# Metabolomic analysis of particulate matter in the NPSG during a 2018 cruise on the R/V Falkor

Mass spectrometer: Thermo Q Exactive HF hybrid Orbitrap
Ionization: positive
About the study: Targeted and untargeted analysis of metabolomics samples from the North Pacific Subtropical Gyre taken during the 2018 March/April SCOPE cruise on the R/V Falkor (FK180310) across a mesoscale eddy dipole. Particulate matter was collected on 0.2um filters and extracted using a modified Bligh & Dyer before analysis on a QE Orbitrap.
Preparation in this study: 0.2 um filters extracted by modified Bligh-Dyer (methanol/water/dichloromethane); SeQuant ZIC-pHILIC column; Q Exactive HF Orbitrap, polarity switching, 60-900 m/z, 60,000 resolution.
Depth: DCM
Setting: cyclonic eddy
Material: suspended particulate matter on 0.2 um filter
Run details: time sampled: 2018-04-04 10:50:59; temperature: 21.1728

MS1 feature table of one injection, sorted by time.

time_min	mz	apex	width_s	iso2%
14.26	240.998	4.2e4	17	-
14.26	152.036	3.4e4	17	-
14.26	188.092	3.2e4	8	-
14.28	344.916	5.0e4	30	-
14.31	241.019	3.1e4	7	-
14.32	286.001	3.4e4	8	-
14.34	216.123	3.5e4	7	-
14.34	274.202	3.1e4	9	-
14.36	195.025	8.4e4	51	-
14.36	175.112	3.9e4	20	-
14.36	196.097	3.4e4	7	-
14.37	157.123	3.1e4	16	-
14.39	123.965	3.1e4	10	-
14.40	91.030	4.3e4	141	-
14.40	226.108	3.2e4	7	-
14.42	308.207	3.7e4	16	-
14.42	336.326	3.4e4	32	-
14.42	83.038	3.2e4	7	-
14.43	249.185	4.2e4	359	-
14.43	99.532	3.3e4	6	-
14.45	142.939	2.7e5	4	-
14.45	352.197	5.5e4	188	-
14.45	201.963	3.7e4	5	-
14.45	408.260	3.3e4	19	-
14.45	272.150	3.3e4	41	-
14.45	243.207	3.2e4	8	-
14.47	214.144	4.0e4	19	-
14.47	256.264	3.5e4	16	-
14.48	241.943	5.9e4	105	-
14.48	313.144	4.1e4	273	-
14.48	196.133	3.9e4	19	-
14.48	335.189	3.6e4	44	-
14.50	133.097	4.8e4	24	-
14.53	142.123	3.8e4	5	-
14.53	257.921	3.7e4	24	-
14.54	94.546	2.1e5	35	-
14.56	436.255	4.2e4	140	-
14.56	259.118	3.8e4	30	-
14.56	96.089	3.6e4	50	-
14.56	153.102	3.4e4	8	-
